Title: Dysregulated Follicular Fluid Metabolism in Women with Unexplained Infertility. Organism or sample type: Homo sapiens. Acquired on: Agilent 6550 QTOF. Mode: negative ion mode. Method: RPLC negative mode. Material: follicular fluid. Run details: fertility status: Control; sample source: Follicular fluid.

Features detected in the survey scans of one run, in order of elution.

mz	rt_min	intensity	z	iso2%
315.983	3.13	6.8e2	-	-
306.996	3.13	3.7e2	-	-
317.981	3.13	3.4e2	-	-
222.030	3.15	6.2e2	-	-
186.871	3.15	5.2e2	-	-
231.111	3.15	4.6e2	-	-
336.157	3.15	4.4e2	-	-
162.912	3.15	3.7e2	-	-
281.103	3.16	2.5e3	1	36
204.823	3.16	5.4e2	-	-
266.990	3.16	4.9e2	-	-
268.911	3.16	4.0e2	-	-
176.915	3.16	2.8e2	-	-
192.882	3.18	6.3e2	-	-
270.795	3.18	6.0e2	-	-
236.993	3.18	4.7e2	-	-
252.988	3.18	2.7e2	-	-
172.924	3.22	1.2e3	-	-
210.898	3.22	8.0e2	-	-
212.837	3.22	6.2e2	-	-
399.016	3.22	6.1e2	-	-
177.844	3.22	5.3e2	-	-
377.079	3.22	4.7e2	-	-
218.930	3.22	4.5e2	-	-
206.821	3.22	4.0e2	-	-
258.981	3.22	3.3e2	-	-
185.116	3.25	2.2e3	-	-
215.030	3.25	1.0e3	-	-
158.916	3.25	5.0e2	-	-
268.982	3.25	4.7e2	-	-
244.997	3.25	3.2e2	-	-
210.896	3.29	6.9e2	-	-
126.903	3.29	3.1e2	-	-
242.986	3.32	7.4e2	-	-
213.019	3.32	5.2e2	-	-
258.998	3.32	4.8e2	-	-
186.120	3.32	4.3e2	-	-
356.997	3.32	4.1e2	-	-
208.933	3.34	1.4e3	-	-
209.091	3.34	1.2e3	-	-
152.881	3.34	1.2e3	-	-
210.839	3.34	6.0e2	-	-
310.879	3.34	5.2e2	-	-
110.898	3.34	4.4e2	-	-
268.912	3.34	4.2e2	-	-
260.785	3.34	4.1e2	-	-
302.983	3.34	4.0e2	-	-
202.995	3.34	4.0e2	-	-
154.060	3.34	3.8e2	-	-
269.151	3.34	3.8e2	-	-
397.024	3.34	3.7e2	-	-
316.876	3.34	3.7e2	-	-
439.157	3.34	2.6e2	-	-
259.813	3.35	2.0e3	-	-
220.843	3.35	8.1e2	-	-
270.907	3.35	6.4e2	-	-
218.987	3.35	5.3e2	-	-
178.991	3.35	3.8e2	-	-
196.877	3.37	4.7e2	-	-
192.886	3.37	4.7e2	-	-
324.989	3.37	3.9e2	-	-
225.112	3.37	3.1e2	-	-
168.948	3.39	5.9e2	-	-
145.058	3.39	5.5e2	-	-
208.839	3.39	4.5e2	-	-
278.989	3.39	3.1e2	-	-
159.858	3.42	5.9e2	-	-
170.986	3.42	4.9e2	-	-
318.989	3.42	3.9e2	-	-
334.989	3.42	3.4e2	-	-
252.942	3.42	3.2e2	-	-
234.929	3.46	7.0e2	-	-
204.823	3.46	4.0e2	-	-
340.996	3.46	3.8e2	-	-
243.120	3.46	3.6e2	-	-
117.927	3.46	2.7e2	-	-
112.905	3.47	4.2e2	-	-
159.845	3.49	8.7e2	-	-
232.924	3.51	9.1e2	-	-
192.930	3.51	8.1e2	-	-
118.029	3.51	5.5e2	-	-
191.015	3.51	5.5e2	-	-
200.920	3.51	5.0e2	-	-
280.981	3.51	3.9e2	-	-
178.832	3.51	3.8e2	-	-
272.904	3.51	3.0e2	-	-
140.916	3.52	7.1e2	-	-
192.882	3.52	6.9e2	-	-
253.824	3.52	5.4e2	-	-
128.034	3.52	4.1e2	-	-
284.997	3.54	4.9e2	-	-
218.928	3.54	4.3e2	-	-
266.803	3.54	4.2e2	-	-
182.954	3.54	3.5e2	-	-
256.821	3.56	6.0e2	-	-
308.996	3.56	4.7e2	-	-
377.083	3.56	4.4e2	-	-
220.926	3.56	4.1e2	-	-
313.877	3.56	3.9e2	-	-
282.981	3.57	5.7e2	-	-
266.985	3.57	5.7e2	-	-
268.984	3.57	3.7e2	-	-
261.811	3.57	3.2e2	-	-
316.876	3.61	3.7e2	-	-
341.002	3.61	3.5e2	-	-
116.926	3.63	2.5e3	-	-
254.986	3.63	5.3e2	-	-
202.993	3.63	4.6e2	-	-
324.986	3.63	4.3e2	-	-
136.864	3.64	6.3e2	-	-
222.841	3.64	5.7e2	-	-
168.947	3.64	4.7e2	-	-
174.997	3.64	3.5e2	-	-
234.929	3.66	8.8e2	-	-
158.919	3.66	5.8e2	-	-
258.919	3.66	4.6e2	-	-
146.984	3.66	4.3e2	-	-
302.981	3.66	3.6e2	-	-
112.984	3.66	3.5e2	-	-
110.908	3.68	6.8e2	-	-
142.948	3.68	5.9e2	-	-
330.980	3.68	4.8e2	-	-
224.990	3.68	4.0e2	-	-
203.797	3.69	1.0e3	-	-
230.985	3.69	7.2e2	-	-
180.986	3.69	6.5e2	-	-
210.929	3.69	5.9e2	-	-
214.993	3.69	4.5e2	-	-
407.899	3.69	3.7e2	-	-
354.993	3.69	3.2e2	-	-
338.987	3.69	3.1e2	-	-
154.947	3.71	8.1e2	-	-
177.839	3.71	5.4e2	-	-
142.992	3.71	4.7e2	-	-
244.988	3.71	4.3e2	-	-
226.995	3.71	3.3e2	-	-
141.888	3.73	1.1e3	-	-
172.926	3.73	9.4e2	-	-
234.929	3.73	6.8e2	-	-
152.859	3.73	3.1e2	-	-
240.991	3.74	4.1e2	-	-
326.988	3.74	3.7e2	-	-
256.818	3.76	5.5e2	-	-
262.991	3.76	3.9e2	-	-
405.007	3.76	3.2e2	-	-
132.880	3.80	1.4e3	-	-
280.982	3.80	5.6e2	-	-
178.992	3.80	4.3e2	-	-
290.995	3.80	3.9e2	-	-
182.952	3.80	3.1e2	-	-
158.891	3.81	8.8e2	-	-
165.833	3.81	4.7e2	-	-
130.990	3.81	4.5e2	-	-
252.994	3.81	3.5e2	-	-
314.983	3.81	3.3e2	-	-
211.021	3.83	7.4e2	-	-
286.989	3.83	5.3e2	-	-
250.991	3.83	4.4e2	-	-
318.994	3.83	4.2e2	-	-
485.161	3.83	2.9e2	-	-
417.189	3.83	2.7e2	-	-
179.070	3.85	4.9e2	-	-
187.000	3.86	7.0e2	-	-
258.820	3.86	7.0e2	-	-
145.060	3.86	5.8e2	-	-
194.987	3.86	4.4e2	-	-
316.875	3.86	4.0e2	-	-
218.929	3.86	3.4e2	-	-
380.979	3.86	3.3e2	-	-
296.998	3.86	3.2e2	-	-
377.081	3.86	3.1e2	-	-
270.797	3.88	7.8e2	-	-
152.996	3.88	4.6e2	-	-
172.924	3.90	1.0e3	-	-
242.984	3.90	7.0e2	-	-
261.813	3.90	4.7e2	-	-
344.988	3.90	4.2e2	-	-
300.990	3.90	3.9e2	-	-
281.106	3.90	3.2e2	-	-
208.932	3.91	1.2e3	-	-
177.842	3.91	5.9e2	-	-
160.914	3.91	5.7e2	-	-
213.012	3.91	5.5e2	-	-
236.092	3.91	5.3e2	-	-
262.993	3.93	5.2e2	-	-
276.991	3.93	5.2e2	-	-
408.899	3.93	5.0e2	-	-
311.881	3.93	3.9e2	-	-
127.868	3.93	3.8e2	-	-
278.985	3.95	3.5e2	-	-
117.926	3.95	3.2e2	-	-
204.823	3.95	2.7e2	-	-
248.992	3.98	5.8e2	-	-
136.863	3.98	5.4e2	-	-
255.112	3.98	5.3e2	-	-
296.993	3.98	4.8e2	-	-
232.982	3.98	4.8e2	-	-
312.905	3.98	3.8e2	-	-
239.090	4.00	1.2e3	-	-
273.121	4.00	7.1e2	-	-
286.991	4.00	5.8e2	-	-
284.992	4.00	5.1e2	-	-
176.996	4.00	2.8e2	-	-
180.989	4.02	5.9e2	-	-
232.986	4.02	4.6e2	-	-
264.777	4.02	4.5e2	-	-
268.984	4.02	4.1e2	-	-
423.006	4.02	3.6e2	-	-
187.096	4.02	3.4e2	-	-
298.982	4.02	3.2e2	-	-
253.823	4.03	4.8e2	-	-
356.994	4.03	4.4e2	-	-
353.089	4.03	3.6e2	-	-
330.918	4.05	1.7e3	-	-
200.803	4.05	1.3e3	-	-
195.101	4.05	1.1e3	-	-
264.988	4.05	6.4e2	-	-
179.839	4.05	6.0e2	-	-
252.990	4.05	5.3e2	-	-
373.005	4.05	4.1e2	-	-
383.001	4.05	4.0e2	-	-
196.873	4.05	3.2e2	-	-
406.899	4.07	1.4e3	-	-
191.017	4.07	6.5e2	-	-
390.998	4.07	5.2e2	-	-
318.987	4.07	5.1e2	-	-
198.998	4.07	4.5e2	-	-
352.985	4.07	3.9e2	-	-
301.010	4.07	3.8e2	-	-
190.994	4.07	3.2e2	-	-
162.999	4.08	5.9e2	-	-
222.844	4.08	5.1e2	-	-
326.989	4.08	4.6e2	-	-
193.082	4.08	3.8e2	-	-
210.840	4.08	3.8e2	-	-
198.806	4.10	2.2e3	-	-
110.904	4.10	5.1e2	-	-
360.989	4.10	4.3e2	-	-
128.035	4.10	3.5e2	-	-
128.995	4.10	3.3e2	-	-
317.111	4.12	9.5e2	-	-
158.893	4.12	8.3e2	-	-
443.127	4.12	6.0e2	-	-
291.003	4.12	5.1e2	-	-
332.998	4.12	4.9e2	-	-
154.959	4.12	4.2e2	-	-
365.009	4.12	3.3e2	-	-
207.833	4.13	9.1e2	-	-
141.868	4.13	6.3e2	-	-
170.883	4.13	5.9e2	-	-
244.984	4.13	5.4e2	-	-
417.191	4.13	5.4e2	-	-
299.016	4.13	5.3e2	-	-
214.994	4.13	5.0e2	-	-
266.801	4.13	4.6e2	-	-
310.998	4.13	4.3e2	-	-
569.131	4.13	3.7e2	-	-
283.042	4.13	3.0e2	-	-
295.139	4.17	6.9e2	-	-
282.981	4.17	6.9e2	-	-
401.005	4.17	5.6e2	-	-
350.990	4.17	5.6e2	-	-
218.986	4.17	4.8e2	-	-
439.159	4.17	4.6e2	-	-
331.918	4.17	4.5e2	-	-
181.836	4.17	4.1e2	-	-
422.994	4.17	4.0e2	-	-
220.926	4.17	3.9e2	-	-
433.005	4.17	3.6e2	-	-
302.986	4.19	7.8e2	-	-
358.185	4.19	7.5e2	-	-
268.991	4.19	5.1e2	-	-
390.993	4.19	5.1e2	-	-
240.992	4.19	4.9e2	-	-
260.783	4.19	4.6e2	-	-
252.940	4.19	3.2e2	-	-
280.981	4.20	7.4e2	-	-
227.124	4.20	6.8e2	-	-
262.993	4.20	5.8e2	-	-
264.779	4.20	4.7e2	-	-
366.995	4.20	4.4e2	-	-
403.000	4.20	4.2e2	-	-
400.194	4.22	8.2e2	-	-
202.993	4.22	6.1e2	-	-
146.987	4.22	5.0e2	-	-
142.993	4.22	4.9e2	-	-
200.127	4.22	4.2e2	-	-
211.023	4.24	1.1e3	-	-
268.798	4.24	7.3e2	-	-
274.992	4.24	6.1e2	-	-
151.112	4.24	5.9e2	-	-
270.981	4.24	5.8e2	-	-
232.982	4.24	5.7e2	-	-
380.995	4.24	5.5e2	-	-
316.992	4.24	5.1e2	-	-
377.085	4.24	3.9e2	-	-
112.904	4.24	3.9e2	-	-
353.085	4.24	3.6e2	-	-
270.908	4.25	6.2e2	-	-
405.012	4.25	5.4e2	-	-
208.984	4.25	4.5e2	-	-
182.955	4.25	3.7e2	-	-
392.980	4.25	3.6e2	-	-
227.126	4.27	9.4e2	-	-
313.007	4.27	6.4e2	-	-
398.997	4.27	3.7e2	-	-
450.998	4.27	3.7e2	-	-
331.125	4.27	3.7e2	-	-
272.995	4.27	3.5e2	-	-
159.844	4.29	1.1e3	-	-
263.114	4.29	8.8e2	-	-
258.817	4.29	6.7e2	-	-
390.999	4.29	6.1e2	-	-
165.836	4.29	6.0e2	-	-
212.995	4.29	5.2e2	-	-
297.046	4.29	5.1e2	-	-
168.950	4.29	4.8e2	-	-
396.994	4.29	4.4e2	-	-
449.005	4.29	3.4e2	-	-
213.120	4.30	1.0e3	-	-
261.134	4.30	1.0e3	-	-
260.994	4.30	5.6e2	-	-
339.132	4.30	5.4e2	-	-
332.917	4.30	4.5e2	-	-
336.032	4.32	1.7e3	-	-
217.848	4.32	7.6e2	-	-
210.930	4.32	6.0e2	-	-
221.081	4.32	5.6e2	-	-
152.991	4.32	3.9e2	-	-
219.005	4.32	3.7e2	-	-
483.008	4.32	2.9e2	-	-
156.954	4.36	8.9e2	-	-
202.990	4.36	5.6e2	-	-
246.998	4.36	4.9e2	-	-
386.995	4.39	6.6e2	-	-
300.996	4.39	5.9e2	-	-
140.049	4.39	5.2e2	-	-
256.767	4.39	3.9e2	-	-
569.133	4.39	3.9e2	-	-
220.015	4.41	1.5e3	-	-
258.919	4.41	1.1e3	-	-
805.206	4.41	1.1e3	1	47
314.990	4.41	8.1e2	-	-
173.840	4.41	8.0e2	-	-
358.993	4.41	7.3e2	-	-
316.986	4.41	5.8e2	-	-
190.993	4.41	5.8e2	-	-
248.991	4.41	5.5e2	-	-
342.992	4.41	5.5e2	-	-
222.012	4.41	5.1e2	-	-
288.997	4.41	4.4e2	-	-
386.167	4.43	2.7e3	-	-
176.834	4.43	2.2e3	-	-
282.987	4.43	6.4e2	-	-
185.116	4.43	5.3e2	-	-
222.844	4.43	4.9e2	-	-
331.174	4.43	4.9e2	-	-
270.797	4.43	4.3e2	-	-
285.129	4.43	4.1e2	-	-
187.131	4.44	2.1e3	-	-
198.952	4.44	1.6e3	-	-
355.156	4.44	8.4e2	-	-
256.819	4.44	6.7e2	-	-
198.996	4.44	6.4e2	-	-
445.123	4.44	6.3e2	-	-
408.992	4.44	6.3e2	-	-
326.985	4.44	6.0e2	-	-
127.869	4.44	5.6e2	-	-
261.073	4.44	5.1e2	-	-
148.889	4.44	4.2e2	-	-
402.984	4.44	4.0e2	-	-
195.100	4.46	2.5e3	-	-
232.920	4.46	6.8e2	-	-
251.092	4.46	6.6e2	-	-
272.997	4.46	5.9e2	-	-
344.995	4.46	5.1e2	-	-
207.835	4.48	1.1e3	-	-
143.886	4.48	9.3e2	-	-
193.013	4.48	7.1e2	-	-
213.018	4.48	6.6e2	-	-
419.031	4.48	5.5e2	-	-
348.988	4.48	4.7e2	-	-
202.801	4.48	3.8e2	-	-
310.876	4.48	3.5e2	-	-
443.124	4.49	9.9e2	-	-
236.990	4.49	7.1e2	-	-
154.947	4.49	6.4e2	-	-
140.916	4.49	5.5e2	-	-
439.002	4.49	3.7e2	-	-
318.948	4.49	3.6e2	-	-
194.927	4.49	3.6e2	-	-
258.821	4.49	3.4e2	-	-
253.008	4.49	2.8e2	-	-
228.989	4.51	7.8e2	-	-
332.990	4.51	5.6e2	-	-
217.850	4.51	4.0e2	-	-
270.794	4.51	4.0e2	-	-
223.840	4.55	1.8e3	-	-
182.987	4.55	5.0e2	-	-
426.997	4.55	4.7e2	-	-
